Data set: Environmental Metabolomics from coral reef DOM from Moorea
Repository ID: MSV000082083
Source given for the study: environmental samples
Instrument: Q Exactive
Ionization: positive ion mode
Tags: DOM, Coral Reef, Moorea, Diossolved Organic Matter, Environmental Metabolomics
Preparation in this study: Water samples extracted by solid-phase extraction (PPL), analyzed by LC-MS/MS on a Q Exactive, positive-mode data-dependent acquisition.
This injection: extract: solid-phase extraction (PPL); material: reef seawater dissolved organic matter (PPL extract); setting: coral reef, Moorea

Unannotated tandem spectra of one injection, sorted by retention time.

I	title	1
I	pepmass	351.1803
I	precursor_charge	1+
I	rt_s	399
# peak_mz;int
107.0855;27.95
119.0857;32.10
133.1013;28.61
145.1013;29.76
157.1012;29.52
159.1170;33.84
161.0960;28.20
171.1168;28.66
185.1323;29.32
187.1117;29.83
199.1117;30.03
203.1068;29.13
217.1225;31.81
227.1074;27.12
231.1378;29.05
245.1169;35.69
255.1371;28.00
259.1327;36.06
269.1536;29.83
273.1485;42.92
287.1642;53.71
291.1234;28.10
301.1438;27.10
305.1383;33.03
305.1744;37.35
315.1588;38.04
333.1696;79.44
351.1811;100.00

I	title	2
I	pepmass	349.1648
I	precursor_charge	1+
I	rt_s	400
# peak_mz;int
107.0856;19.58
143.0857;18.92
145.1014;22.72
157.1012;26.71
161.0961;21.37
171.1169;20.65
173.0960;18.85
183.1168;19.70
187.1118;24.60
197.1324;21.41
201.1274;18.98
211.1119;23.07
215.1069;18.40
225.1277;30.54
229.1227;26.86
243.1378;30.47
257.1530;30.98
271.1331;28.88
285.1485;42.24
285.1843;19.06
289.1440;22.85
303.1589;40.43
313.1430;27.83
313.1800;19.93
317.1408;18.41
331.1538;62.40
331.1904;33.37
349.1642;100.00

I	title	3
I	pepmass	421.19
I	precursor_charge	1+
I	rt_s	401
# peak_mz;int
93.0700;15.16
105.0700;15.36
107.0856;14.18
119.0855;15.28
123.0804;15.75
133.1013;15.75
147.0802;13.73
159.0804;18.53
171.1178;15.59
173.0965;14.06
185.0959;14.42
211.1120;16.85
213.1276;14.76
215.1063;14.40
229.1229;15.73
241.1223;17.42
269.1170;13.83
283.1322;16.42
297.1485;19.31
315.1585;15.55
325.1428;17.94
329.1756;16.03
343.1550;21.19
357.1697;21.40
385.1578;14.10
385.2043;17.77
403.1725;31.81
421.1840;100.00

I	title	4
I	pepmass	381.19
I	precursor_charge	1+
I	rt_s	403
# peak_mz;int
107.0856;54.48
157.1012;58.61
159.1168;61.00
171.1167;67.80
173.0962;77.10
185.1321;55.71
187.1115;80.00
213.1275;58.61
215.1071;68.22
229.1225;81.08
243.1019;63.90
243.1381;65.33
257.1182;61.54
257.1535;83.40
271.1329;64.67
271.1692;66.22
285.1483;96.14
289.1433;64.48
299.1641;92.05
303.1223;83.24
303.1588;94.98
317.1744;79.46
331.1545;58.53
345.1701;97.07
346.1720;60.93
363.1820;100.00
364.1828;70.00
381.1901;77.22

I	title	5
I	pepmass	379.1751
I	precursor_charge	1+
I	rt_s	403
# peak_mz;int
93.0700;26.51
105.0699;26.81
119.0856;23.83
123.0804;24.12
133.1011;26.44
157.1012;39.40
171.1171;29.35
199.1118;28.71
203.1065;25.83
213.1277;29.37
227.1072;24.23
241.1225;36.30
255.1372;37.04
259.1325;25.49
269.1539;30.27
273.1481;30.42
283.1328;32.40
287.1283;25.27
287.1642;30.88
301.1429;38.77
315.1585;51.03
319.1543;36.43
329.1386;25.68
333.1687;39.97
343.1542;36.25
347.1503;31.37
361.1649;70.17
379.1752;100.00

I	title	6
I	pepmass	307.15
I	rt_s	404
# peak_mz;int
83.0493;47.56
107.0856;37.96
109.0649;48.00
119.0855;32.91
125.0958;25.05
133.1011;25.32
145.1012;49.93
149.0961;25.59
151.0755;73.58
151.1118;43.21
157.1015;27.34
159.1170;34.13
187.1115;58.30
189.1276;25.39
201.0910;29.49
201.1274;32.23
207.1381;32.89
215.1066;34.13
229.1220;35.62
233.1170;25.71
243.1382;38.16
247.1327;29.44
261.1488;44.53
271.1330;31.49
271.1692;32.79
289.1435;47.00
289.1796;42.65
307.1536;100.00

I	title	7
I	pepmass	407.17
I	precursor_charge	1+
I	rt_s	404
# peak_mz;int
107.0857;15.73
109.0650;16.36
119.0855;15.92
123.0807;14.82
133.1009;14.98
135.0806;17.19
145.1013;15.76
157.1012;15.45
173.0961;16.16
211.1120;14.44
227.1082;14.75
241.1223;18.52
255.1379;16.33
269.1541;15.06
283.1331;21.58
297.1480;14.87
311.1270;15.82
311.1638;16.16
329.1386;18.86
329.1749;14.22
343.1550;21.79
343.1892;17.63
361.1638;16.63
371.1902;16.03
375.1413;17.11
389.1536;28.27
389.2029;22.69
407.1678;100.00

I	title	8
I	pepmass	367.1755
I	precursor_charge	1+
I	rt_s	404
# peak_mz;int
107.0854;50.15
119.0858;54.54
133.1012;51.42
135.0806;50.83
145.1012;51.03
159.1170;61.43
163.0755;49.24
171.1168;46.68
173.0959;61.77
175.1113;51.90
183.1164;52.59
187.1119;47.46
201.1275;58.69
229.1220;67.24
243.1377;73.14
257.1170;48.66
271.1331;70.90
285.1482;51.76
289.1431;82.37
303.1591;81.45
307.1538;47.17
317.1384;53.61
321.1697;55.66
331.1531;70.12
331.1909;56.69
349.1648;95.70
350.1671;70.12
367.1742;100.00

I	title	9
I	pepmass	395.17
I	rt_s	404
# peak_mz;int
107.0856;33.96
109.0648;32.37
119.0856;39.75
145.1012;30.96
157.1015;37.84
159.1170;31.27
171.1162;36.04
173.0962;31.64
187.1117;36.30
201.0909;32.06
211.1124;38.99
215.1068;43.16
229.1224;43.51
243.1383;41.97
257.1177;39.38
271.1334;38.26
275.1277;31.86
285.1484;36.96
299.1279;46.85
299.1640;36.38
313.1427;35.62
317.1386;46.58
331.1536;51.51
335.1498;31.86
359.1470;37.08
363.1431;34.52
377.1592;62.50
395.1652;100.00

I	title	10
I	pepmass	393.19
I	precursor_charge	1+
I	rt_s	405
# peak_mz;int
93.0699;35.53
107.0855;32.72
109.0649;36.93
119.0856;38.49
131.0853;32.91
145.1014;39.22
157.1012;37.96
171.1163;36.74
173.0965;37.04
199.1115;34.65
209.1328;35.32
227.1063;37.06
241.1222;50.29
255.1381;43.50
269.1535;48.24
283.1335;34.82
287.1646;33.81
297.1484;41.93
315.1224;35.51
315.1590;48.41
329.1392;36.26
329.1746;55.96
343.1547;32.57
347.1855;33.14
357.1697;49.58
375.1350;37.23
375.1819;76.64
393.1926;100.00

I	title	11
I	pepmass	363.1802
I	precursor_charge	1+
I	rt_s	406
# peak_mz;int
145.1012;19.48
157.1008;21.83
171.1168;22.36
173.0960;19.26
183.1165;18.35
187.1118;19.45
197.1326;19.53
201.1278;20.26
211.1118;24.02
229.1221;20.53
239.1439;18.42
243.1382;19.20
257.1167;21.28
257.1537;26.68
267.1383;19.37
271.1336;19.23
271.1658;19.78
281.1534;20.25
285.1123;19.51
285.1485;47.14
299.1642;42.02
303.1231;18.41
303.1593;34.47
317.1750;30.37
327.1591;32.40
331.1565;18.74
345.1699;89.45
363.1801;100.00

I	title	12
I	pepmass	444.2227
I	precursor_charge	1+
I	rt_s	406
# peak_mz;int
83.0492;34.94
107.0851;33.94
149.0960;36.30
173.0962;37.23
257.1170;35.55
285.1481;36.11
289.1062;33.20
289.1398;37.11
299.1271;37.79
303.1220;33.28
303.1590;58.15
313.1429;45.36
317.1381;45.70
331.1536;78.32
335.1488;43.48
345.1692;37.38
349.1277;38.65
349.1640;70.17
359.1487;60.99
363.1419;44.65
363.1816;61.96
367.1779;34.74
377.1607;90.77
391.1760;76.95
395.1315;36.47
395.1752;71.78
409.1452;47.56
409.1915;100.00
